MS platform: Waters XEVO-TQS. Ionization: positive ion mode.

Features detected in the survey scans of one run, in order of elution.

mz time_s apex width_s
760.811 131 1.4e7 36
178.998 131 1.4e7 5
178.806 133 1.1e7 15
401.907 135 1.2e7 8
488.389 135 1.1e7 13
179.126 137 1.5e7 15
178.934 137 1.3e7 15
144.811 137 1.2e7 19
179.062 138 1.3e7 13
178.998 138 1.3e7 8
180.983 139 1.3e7 20
326.626 139 1.1e7 8
178.742 139 1.1e7 11
179.190 140 1.7e7 13
181.047 140 1.4e7 18
388.720 140 1.2e7 6
179.254 141 1.4e7 5
180.791 141 1.2e7 8
760.939 141 1.2e7 12
460.672 141 1.1e7 11
611.545 142 1.1e7 7
611.481 143 1.2e7 6
180.919 144 1.4e7 18
181.175 144 1.3e7 17
488.069 144 1.1e7 11
181.111 145 1.4e7 21
542.670 145 1.3e7 11
542.606 148 1.3e7 40
611.801 150 1.2e7 8
371.308 151 1.2e7 14
348.775 152 1.5e7 79
686.563 152 1.4e7 39
611.289 152 1.2e7 11
687.203 152 1.2e7 7
326.049 153 1.3e7 29
611.737 153 1.2e7 10
348.839 155 1.6e7 87
541.902 155 1.1e7 12
834.610 157 1.3e7 17
393.073 157 1.3e7 32
326.561 157 1.3e7 16
334.820 157 1.1e7 10
415.350 159 1.3e7 10
371.180 159 1.2e7 24
371.244 160 1.3e7 21
349.287 161 1.5e7 97
415.414 161 1.2e7 15
414.838 161 1.1e7 6
348.647 161 1.1e7 8
687.011 163 1.6e7 38
392.881 163 1.3e7 25
611.993 163 1.1e7 8
371.052 164 1.2e7 35
268.626 165 1.2e7 16
388.720 165 1.2e7 24
393.329 165 1.2e7 13
392.945 165 1.2e7 14
349.223 166 1.6e7 110
348.903 166 1.5e7 63
415.222 167 1.3e7 36
415.030 167 1.3e7 50
687.139 167 1.1e7 6
370.924 168 1.2e7 25
778.797 169 1.0e7 11
415.094 170 1.4e7 43
326.626 170 1.2e7 4
261.008 170 1.2e7 6
240.586 175 1.2e7 7
415.158 176 1.4e7 43
487.941 176 1.2e7 25
371.116 176 1.2e7 11
393.201 177 1.3e7 33
610.777 179 1.2e7 8
687.203 179 1.0e7 5
778.989 180 1.0e7 14
180.855 181 2.0e7 20
181.303 182 1.3e7 12
835.250 182 1.1e7 4
262.992 183 1.6e7 16
262.672 183 1.3e7 12
570.707 183 1.1e7 13
263.120 184 1.5e7 11
262.864 184 1.5e7 18
371.180 184 1.1e7 11
181.111 185 2.0e7 28
139.497 185 2.0e7 26
180.791 185 1.9e7 22
263.056 185 1.4e7 12
262.928 185 1.4e7 10
415.350 185 1.2e7 20
262.608 185 1.1e7 7
393.329 185 1.1e7 7
181.047 186 2.3e7 22
180.919 186 2.3e7 19
181.175 186 2.2e7 24
180.983 186 2.2e7 31
140.329 186 2.0e7 26
181.239 186 2.0e7 22
180.727 186 1.8e7 25
180.663 186 1.8e7 17
